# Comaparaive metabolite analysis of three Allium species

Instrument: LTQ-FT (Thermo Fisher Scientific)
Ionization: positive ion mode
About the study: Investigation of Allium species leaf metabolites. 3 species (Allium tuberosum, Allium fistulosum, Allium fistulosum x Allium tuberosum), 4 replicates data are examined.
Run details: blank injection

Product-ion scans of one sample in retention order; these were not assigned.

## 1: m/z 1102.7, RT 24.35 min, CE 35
**above 50% of base peak** 666.3 / 665.3
**10-50%** 1084.6 / 647.3 / 1044.5 / 648.4 / 486.3 / 485.3
**below 10%** 892.6 / 989.5

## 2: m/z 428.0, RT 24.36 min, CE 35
**above 50% of base peak** 412.0 / 413.0
**10-50%** 418.9
**below 10%** 409.9 / 396.1 / 355.5 / 387.0 / 278.2 / 397.1 / 409.1

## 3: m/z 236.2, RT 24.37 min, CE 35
**above 50% of base peak** 166.1 / 86.1
**10-50%** 87.2
**below 10%** 151.1 / 221.1

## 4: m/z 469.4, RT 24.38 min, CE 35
**above 50% of base peak** 455.0 / 452.9 / 451.1 / 439.0 / 453.8
**10-50%** 321.1 / 425.2 / 353.0 / 352.0 / 337.1

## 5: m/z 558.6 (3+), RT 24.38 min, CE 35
**above 50% of base peak** 471.7 / 462.2
**10-50%** 462.8 / 546.7 / 503.4 / 465.8 / 547.4
**below 10%** 543.9 / 456.8 / 497.9

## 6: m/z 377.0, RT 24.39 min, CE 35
**above 50% of base peak** 309.0
**10-50%** 308.0

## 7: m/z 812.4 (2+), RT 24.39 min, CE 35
**above 50% of base peak** 737.2
**10-50%** 681.0 / 738.0 / 788.9 / 680.2 / 1166.6
**below 10%** 667.0 / 723.3 / 1165.6 / 789.7

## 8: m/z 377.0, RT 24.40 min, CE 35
**above 50% of base peak** 309.0
**10-50%** 308.0

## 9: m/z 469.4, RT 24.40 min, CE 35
**above 50% of base peak** 454.9 / 453.1
**10-50%** 451.1 / 425.2 / 353.2 / 454.0 / 337.1 / 321.3 / 439.0 / 320.2

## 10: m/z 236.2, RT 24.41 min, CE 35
**above 50% of base peak** 166.1 / 86.1
**10-50%** 87.2
**below 10%** 151.1 / 221.1

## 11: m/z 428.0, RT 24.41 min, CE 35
**above 50% of base peak** 412.0
**10-50%** 413.0
**below 10%** 410.1 / 397.0 / 278.1 / 383.8 / 185.0 / 396.0 / 368.7 / 386.5

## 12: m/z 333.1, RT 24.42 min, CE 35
**above 50% of base peak** 318.0 / 307.8 / 287.2
**10-50%** 315.1 / 317.3 / 304.0 / 305.9 / 249.7 / 286.5 / 289.1

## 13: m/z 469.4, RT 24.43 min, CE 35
**above 50% of base peak** 455.0 / 353.0 / 453.1 / 450.9 / 453.9
**10-50%** 438.9 / 321.1 / 408.9 / 353.9 / 424.9

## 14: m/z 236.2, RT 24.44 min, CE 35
**above 50% of base peak** 166.2 / 86.1
**10-50%** 87.2
**below 10%** 151.1 / 221.2

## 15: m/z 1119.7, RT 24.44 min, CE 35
**above 50% of base peak** 1006.6 / 876.3
**10-50%** 1101.7 / 1073.2 / 1046.2

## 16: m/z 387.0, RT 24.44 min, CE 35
**above 50% of base peak** 371.9 / 354.0 / 351.0
**10-50%** 368.8 / 355.9 / 371.0 / 368.2 / 353.0 / 350.0 / 355.1

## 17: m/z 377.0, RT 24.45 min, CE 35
**above 50% of base peak** 309.0
**10-50%** 308.0
**below 10%** 361.1

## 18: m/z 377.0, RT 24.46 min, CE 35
**above 50% of base peak** 309.0
**10-50%** 308.0
**below 10%** 361.0

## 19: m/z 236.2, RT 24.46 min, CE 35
**above 50% of base peak** 166.1 / 86.1
**10-50%** 87.2
**below 10%** 151.1 / 221.0 / 218.1

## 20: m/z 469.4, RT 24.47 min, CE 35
**above 50% of base peak** 353.0 / 455.0 / 453.3
**10-50%** 320.2 / 439.0 / 451.2 / 454.0 / 452.3 / 425.1 / 321.2

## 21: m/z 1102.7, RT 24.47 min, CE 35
**above 50% of base peak** 666.3 / 665.3
**10-50%** 1084.7 / 648.4 / 1044.5 / 647.5 / 486.3 / 893.4 / 485.3
**below 10%** 608.4

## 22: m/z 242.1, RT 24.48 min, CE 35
**above 50% of base peak** 201.0
**10-50%** 224.1 / 218.9 / 204.1 / 214.1 / 205.8 / 210.0 / 234.8 / 184.0 / 196.3

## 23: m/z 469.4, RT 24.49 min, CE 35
**above 50% of base peak** 453.9 / 453.0 / 454.9 / 353.0 / 425.0 / 321.1 / 451.2
**10-50%** 426.2 / 409.2 / 320.2

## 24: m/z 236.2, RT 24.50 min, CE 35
**above 50% of base peak** 166.1 / 86.1
**10-50%** 87.1
**below 10%** 151.1 / 221.1

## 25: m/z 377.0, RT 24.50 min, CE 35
**above 50% of base peak** 309.0
**10-50%** 308.0
**below 10%** 361.1

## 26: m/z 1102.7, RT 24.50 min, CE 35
**above 50% of base peak** 666.3 / 665.4
**10-50%** 1084.7 / 648.3 / 647.4 / 1044.5 / 485.4 / 486.3
**below 10%** 893.4 / 892.5

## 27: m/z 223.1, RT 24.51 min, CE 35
**above 50% of base peak** 207.0
**below 10%** 209.0

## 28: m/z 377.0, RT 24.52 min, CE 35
**above 50% of base peak** 309.0
**10-50%** 308.0
**below 10%** 361.0

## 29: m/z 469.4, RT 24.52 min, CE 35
**above 50% of base peak** 353.1 / 450.9 / 453.0 / 454.9 / 453.9 / 424.9
**10-50%** 439.1 / 320.5 / 411.1 / 338.2

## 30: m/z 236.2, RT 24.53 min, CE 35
**above 50% of base peak** 166.1 / 86.2
**10-50%** 87.1 / 151.1
**below 10%** 221.2

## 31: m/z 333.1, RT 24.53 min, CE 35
**above 50% of base peak** 287.1 / 318.0 / 307.9 / 317.3
**10-50%** 315.2 / 306.0 / 304.9 / 325.9 / 331.2 / 303.9

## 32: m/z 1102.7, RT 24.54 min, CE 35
**above 50% of base peak** 666.2 / 665.2 / 1084.4
**10-50%** 647.3 / 648.4 / 486.3 / 485.5 / 1044.4 / 608.3
**below 10%** 607.4

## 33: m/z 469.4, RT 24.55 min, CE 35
**above 50% of base peak** 452.9 / 454.9 / 453.8 / 439.1 / 353.0 / 451.0
**10-50%** 321.2 / 408.9 / 320.2 / 354.1

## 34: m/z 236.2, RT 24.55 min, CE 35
**above 50% of base peak** 166.2 / 86.1
**10-50%** 87.2
**below 10%** 151.2 / 221.1

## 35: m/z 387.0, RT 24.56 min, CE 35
**above 50% of base peak** 371.9 / 354.0 / 351.0 / 368.9
**10-50%** 355.9 / 371.1 / 367.9 / 353.0 / 339.0 / 340.0

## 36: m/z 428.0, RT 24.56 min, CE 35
**above 50% of base peak** 412.0 / 413.0
**10-50%** 410.1 / 411.2 / 409.3 / 397.2 / 278.1
**below 10%** 386.7 / 279.1 / 315.1

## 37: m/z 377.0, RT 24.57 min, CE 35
**above 50% of base peak** 309.0
**10-50%** 308.0
**below 10%** 361.0

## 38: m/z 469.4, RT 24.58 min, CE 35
**above 50% of base peak** 452.8 / 455.0 / 353.0 / 425.1
**10-50%** 453.9 / 320.2 / 451.1 / 321.1 / 409.1 / 337.2

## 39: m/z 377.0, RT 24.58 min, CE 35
**above 50% of base peak** 309.0
**10-50%** 308.0
**below 10%** 361.1

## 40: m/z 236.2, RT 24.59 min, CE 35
**above 50% of base peak** 166.1 / 86.1
**10-50%** 87.2
**below 10%** 151.2 / 221.0

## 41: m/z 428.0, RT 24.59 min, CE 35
**above 50% of base peak** 412.0
**10-50%** 413.0 / 411.2 / 409.9
**below 10%** 396.0 / 369.0 / 397.0 / 382.0 / 278.0 / 384.6

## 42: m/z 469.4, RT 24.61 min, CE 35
**above 50% of base peak** 453.0 / 454.8 / 453.9 / 438.9 / 353.2 / 321.2
**10-50%** 425.0 / 423.1 / 451.1 / 409.0

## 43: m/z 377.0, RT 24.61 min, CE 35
**above 50% of base peak** 309.0
**10-50%** 308.0
**below 10%** 361.1

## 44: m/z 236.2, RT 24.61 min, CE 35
**above 50% of base peak** 166.2 / 86.1
**10-50%** 87.1
**below 10%** 151.2 / 221.2

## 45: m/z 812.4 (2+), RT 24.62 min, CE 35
**above 50% of base peak** 737.4
**10-50%** 738.0 / 736.8 / 680.8 / 789.0 / 681.5 / 680.2 / 1166.5 / 667.0 / 1165.5

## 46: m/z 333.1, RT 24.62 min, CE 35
**above 50% of base peak** 318.0 / 308.0 / 287.3
**10-50%** 306.0 / 317.0 / 324.8 / 325.8 / 304.0 / 250.3 / 305.2

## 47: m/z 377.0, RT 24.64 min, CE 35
**above 50% of base peak** 309.0
**10-50%** 308.0
**below 10%** 361.1 / 359.3 / 335.9

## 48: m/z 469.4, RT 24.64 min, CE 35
**above 50% of base peak** 454.9 / 353.2 / 424.9 / 453.8 / 320.1 / 453.0
**10-50%** 451.2 / 438.9 / 321.3 / 409.2

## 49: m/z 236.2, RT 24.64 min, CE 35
**above 50% of base peak** 166.2 / 86.1
**10-50%** 87.2
**below 10%** 151.1 / 221.1 / 218.2 / 190.0

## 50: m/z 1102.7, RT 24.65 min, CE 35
**above 50% of base peak** 666.3 / 665.3
**10-50%** 1084.7 / 1044.4 / 647.5 / 648.4 / 485.4 / 607.2
**below 10%** 486.4 / 893.4

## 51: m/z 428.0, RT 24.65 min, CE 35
**above 50% of base peak** 411.9
**10-50%** 412.9
**below 10%** 278.1 / 410.0 / 408.6 / 397.0 / 396.0 / 386.8 / 399.8 / 382.1

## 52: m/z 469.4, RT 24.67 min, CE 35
**above 50% of base peak** 453.0 / 454.9 / 454.0
**10-50%** 425.1 / 451.0 / 353.0 / 407.9 / 408.9 / 439.0 / 321.1

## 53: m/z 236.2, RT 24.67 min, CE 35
**above 50% of base peak** 166.1 / 86.1
**10-50%** 87.2
**below 10%** 151.1 / 221.2

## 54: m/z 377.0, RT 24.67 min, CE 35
**above 50% of base peak** 309.0
**10-50%** 308.0
**below 10%** 361.0

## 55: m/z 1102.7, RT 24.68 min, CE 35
**above 50% of base peak** 666.3 / 665.3
**10-50%** 1084.6 / 647.3 / 648.3 / 1044.6 / 486.3 / 485.4
**below 10%** 892.5 / 608.2

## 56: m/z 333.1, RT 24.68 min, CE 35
**above 50% of base peak** 287.1 / 318.0 / 307.9
**10-50%** 305.1 / 314.5 / 315.3 / 325.9 / 250.0 / 306.0 / 258.4

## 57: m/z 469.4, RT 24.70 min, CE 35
**above 50% of base peak** 453.1 / 353.1 / 454.0 / 455.0 / 439.1
**10-50%** 321.1 / 425.0 / 354.0 / 352.0 / 451.2

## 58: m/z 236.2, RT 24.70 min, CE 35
**above 50% of base peak** 166.1 / 86.1
**10-50%** 87.2
**below 10%** 151.2 / 221.1

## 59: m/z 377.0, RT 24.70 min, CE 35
**above 50% of base peak** 309.0
**10-50%** 307.9

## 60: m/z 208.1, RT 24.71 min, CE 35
**above 50% of base peak** 192.0
**10-50%** 194.0 / 138.1
**below 10%** 193.0 / 152.1 / 180.0 / 149.1 / 191.0 / 151.1 / 199.2

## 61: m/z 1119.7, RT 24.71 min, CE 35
**above 50% of base peak** 1100.9
**10-50%** 812.9 / 487.4 / 471.4 / 395.1

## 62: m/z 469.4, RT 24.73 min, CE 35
**above 50% of base peak** 454.9 / 453.0 / 453.9 / 424.8 / 320.2 / 353.0
**10-50%** 451.0 / 337.3 / 408.9 / 439.0

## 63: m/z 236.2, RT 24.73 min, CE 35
**above 50% of base peak** 166.1 / 86.1
**10-50%** 87.1
**below 10%** 151.1 / 221.1

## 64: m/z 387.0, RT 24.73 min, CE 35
**above 50% of base peak** 371.9 / 354.1 / 351.0 / 371.1 / 368.8
**10-50%** 356.0 / 353.1 / 367.9 / 350.0 / 355.0

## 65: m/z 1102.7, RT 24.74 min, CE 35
**above 50% of base peak** 666.3 / 665.3
**10-50%** 1084.5 / 1044.4 / 648.4 / 647.3 / 486.2 / 892.4 / 485.4
**below 10%** 487.2

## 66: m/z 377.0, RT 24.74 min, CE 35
**above 50% of base peak** 309.0
**10-50%** 308.0
**below 10%** 361.1

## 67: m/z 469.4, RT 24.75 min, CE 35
**above 50% of base peak** 455.0 / 452.9 / 453.9 / 353.0 / 321.1 / 451.2 / 438.8
**10-50%** 320.2 / 426.1 / 424.9

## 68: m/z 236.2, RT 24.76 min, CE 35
**above 50% of base peak** 166.1 / 86.1
**10-50%** 87.1
**below 10%** 151.2 / 221.2 / 208.1

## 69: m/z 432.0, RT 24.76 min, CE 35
**above 50% of base peak** 415.0 / 399.0
**10-50%** 416.0 / 413.1 / 414.2 / 400.0
**below 10%** 423.0 / 417.1 / 385.1 / 357.1

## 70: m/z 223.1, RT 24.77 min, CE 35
**above 50% of base peak** 207.0
**below 10%** 209.1

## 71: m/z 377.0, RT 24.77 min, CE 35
**above 50% of base peak** 308.9
**10-50%** 307.9
**below 10%** 361.0

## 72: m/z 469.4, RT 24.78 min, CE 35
**above 50% of base peak** 455.0 / 453.0 / 353.2 / 453.9
**10-50%** 451.0 / 424.8 / 320.2 / 339.3 / 337.0 / 439.1

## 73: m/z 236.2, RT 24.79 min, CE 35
**above 50% of base peak** 166.2 / 86.1
**10-50%** 87.1
**below 10%** 151.1 / 221.1

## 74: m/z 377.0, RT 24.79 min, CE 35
**above 50% of base peak** 309.0
**10-50%** 308.0
**below 10%** 361.0

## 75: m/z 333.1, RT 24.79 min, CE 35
**above 50% of base peak** 317.9 / 287.2 / 308.0
**10-50%** 306.0 / 303.8 / 325.8 / 315.2 / 250.1 / 307.0 / 304.8

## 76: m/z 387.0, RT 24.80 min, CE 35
**above 50% of base peak** 371.9 / 354.0 / 351.0 / 371.0 / 368.8
**10-50%** 353.0 / 355.9 / 350.0 / 355.0 / 367.9

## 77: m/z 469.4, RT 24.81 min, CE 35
**above 50% of base peak** 353.1 / 454.9 / 452.9 / 320.3 / 450.9 / 454.0
**10-50%** 425.2 / 321.3 / 451.8 / 426.1

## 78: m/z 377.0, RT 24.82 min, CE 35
**above 50% of base peak** 309.0
**10-50%** 308.0
**below 10%** 361.1

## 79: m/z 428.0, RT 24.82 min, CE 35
**above 50% of base peak** 411.9
**10-50%** 413.0
**below 10%** 397.1 / 315.1 / 410.0 / 386.2 / 418.9 / 384.0 / 396.1 / 367.7

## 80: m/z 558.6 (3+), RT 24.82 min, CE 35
**above 50% of base peak** 471.7 / 462.3
**10-50%** 547.1 / 503.6 / 543.9 / 546.5 / 465.9 / 456.1
**below 10%** 456.8 / 509.3

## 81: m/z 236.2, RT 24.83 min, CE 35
**above 50% of base peak** 166.1 / 86.1
**10-50%** 87.2
**below 10%** 151.2 / 221.1

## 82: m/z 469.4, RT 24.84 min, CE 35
**above 50% of base peak** 353.1 / 451.0 / 454.9 / 453.8 / 425.1 / 453.0 / 321.3
**10-50%** 438.9 / 452.4 / 320.2

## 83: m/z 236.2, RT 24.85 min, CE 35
**above 50% of base peak** 166.1 / 86.1
**10-50%** 87.1
**below 10%** 151.1 / 221.2

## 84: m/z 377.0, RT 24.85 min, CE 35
**above 50% of base peak** 309.0
**10-50%** 308.0

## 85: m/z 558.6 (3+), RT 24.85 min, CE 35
**above 50% of base peak** 471.8 / 462.6
**10-50%** 546.7 / 503.4 / 465.8 / 456.5
**below 10%** 543.9 / 461.8 / 471.1 / 547.4

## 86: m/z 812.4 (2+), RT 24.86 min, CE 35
**above 50% of base peak** 737.6
**10-50%** 681.0 / 736.9 / 680.2 / 788.9 / 1166.5 / 723.6 / 794.2 / 666.9 / 738.6

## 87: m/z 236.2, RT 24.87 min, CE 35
**above 50% of base peak** 166.1 / 86.1
**10-50%** 87.1 / 151.1
**below 10%** 221.2

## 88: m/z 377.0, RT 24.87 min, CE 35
**above 50% of base peak** 309.0
**10-50%** 308.0
**below 10%** 361.0

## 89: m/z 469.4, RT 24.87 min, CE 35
**above 50% of base peak** 453.1 / 352.9 / 455.0 / 451.0 / 438.9 / 425.1 / 321.1
**10-50%** 454.0 / 409.1 / 426.1

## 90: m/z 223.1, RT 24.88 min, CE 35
**above 50% of base peak** 207.0
**below 10%** 209.0

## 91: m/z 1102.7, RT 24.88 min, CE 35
**above 50% of base peak** 666.3 / 665.3
**10-50%** 1084.7 / 648.4 / 647.4 / 1044.4 / 485.3 / 486.3 / 608.3 / 607.4

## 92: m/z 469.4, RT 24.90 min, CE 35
**above 50% of base peak** 352.9 / 455.0 / 451.2
**10-50%** 452.9 / 321.3 / 453.9 / 409.1 / 413.0 / 425.2 / 423.1

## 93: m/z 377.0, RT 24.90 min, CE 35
**above 50% of base peak** 309.0
**10-50%** 308.0
**below 10%** 361.0

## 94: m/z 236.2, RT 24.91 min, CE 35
**above 50% of base peak** 166.1 / 86.1
**10-50%** 87.2
**below 10%** 151.1 / 221.2

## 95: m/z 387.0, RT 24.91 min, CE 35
**above 50% of base peak** 372.0 / 354.0 / 351.0
**10-50%** 368.9 / 355.9 / 371.1 / 353.0 / 368.1 / 350.0 / 355.1

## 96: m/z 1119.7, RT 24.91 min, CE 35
**above 50% of base peak** 1101.4
**10-50%** 855.4

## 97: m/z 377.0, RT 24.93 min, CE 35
**above 50% of base peak** 309.0
**10-50%** 308.0
**below 10%** 361.0 / 359.2

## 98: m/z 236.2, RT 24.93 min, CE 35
**above 50% of base peak** 166.2 / 86.1
**10-50%** 87.1
**below 10%** 151.1 / 221.0 / 208.2 / 192.9

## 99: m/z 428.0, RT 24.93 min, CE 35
**above 50% of base peak** 412.0 / 412.9
**10-50%** 411.1
**below 10%** 410.2 / 397.1 / 409.1 / 279.1 / 396.1 / 384.1 / 367.1

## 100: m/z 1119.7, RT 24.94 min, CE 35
**above 50% of base peak** 1050.7 / 1083.6
**10-50%** 743.0
